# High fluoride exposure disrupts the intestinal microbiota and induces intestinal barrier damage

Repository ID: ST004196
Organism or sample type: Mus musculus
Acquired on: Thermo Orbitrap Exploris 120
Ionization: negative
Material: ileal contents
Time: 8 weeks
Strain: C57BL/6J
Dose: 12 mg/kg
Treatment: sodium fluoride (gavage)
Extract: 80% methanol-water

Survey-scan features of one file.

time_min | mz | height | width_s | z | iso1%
0.56 | 599.0149 | 2.0e6 | 2 | - | -
0.56 | 667.0022 | 1.3e6 | 1 | - | -
0.56 | 696.8573 | 1.3e6 | 2 | - | -
0.56 | 680.8824 | 1.2e6 | 1 | - | -
0.56 | 614.9899 | 1.2e6 | 2 | - | -
0.56 | 734.9888 | 1.1e6 | 1 | - | -
0.56 | 472.0043 | 1.1e6 | 1 | - | -
0.56 | 479.0153 | 9.8e5 | 2 | - | -
0.56 | 547.0027 | 9.6e5 | 2 | - | -
0.56 | 764.8453 | 7.7e5 | 2 | 1 | 45
0.56 | 644.8466 | 7.2e5 | 1 | - | -
0.56 | 802.9765 | 6.7e5 | 1 | - | -
0.56 | 539.9916 | 6.5e5 | 1 | - | -
0.56 | 491.0462 | 5.9e5 | 2 | - | -
0.56 | 559.0330 | 4.9e5 | 2 | - | -
0.56 | 555.9668 | 3.7e5 | 1 | - | -
0.56 | 695.0086 | 3.6e5 | 2 | - | -
0.56 | 848.8041 | 3.5e5 | 1 | - | -
0.57 | 634.8894 | 2.8e6 | 2 | 1 | 22
0.57 | 702.8771 | 1.7e6 | 2 | 1 | 29
0.57 | 394.8900 | 1.5e6 | 2 | - | -
0.57 | 462.8774 | 1.4e6 | 2 | - | -
0.57 | 770.8644 | 1.1e6 | 1 | - | -
0.57 | 682.9767 | 1.1e6 | 2 | - | -
0.57 | 750.9632 | 9.6e5 | 2 | - | -
0.57 | 281.0724 | 9.3e5 | 2 | - | -
0.57 | 818.9501 | 7.1e5 | 1 | - | -
0.57 | 326.9030 | 6.9e5 | 2 | - | -
0.57 | 886.9376 | 6.2e5 | 2 | - | -
0.57 | 766.9385 | 5.8e5 | 1 | - | -
0.57 | 433.0205 | 5.6e5 | 2 | - | -
0.57 | 712.8317 | 5.6e5 | 2 | - | -
0.57 | 780.8178 | 5.0e5 | 2 | - | -
0.57 | 834.9257 | 4.9e5 | 2 | - | -
0.57 | 698.9508 | 4.7e5 | 1 | - | -
0.57 | 487.9804 | 4.1e5 | 3 | - | -
0.57 | 627.0197 | 4.0e5 | 1 | - | -
0.57 | 675.9649 | 4.0e5 | 1 | - | -
0.57 | 312.9241 | 4.0e5 | 2 | - | -
0.57 | 630.9648 | 3.9e5 | 1 | - | -
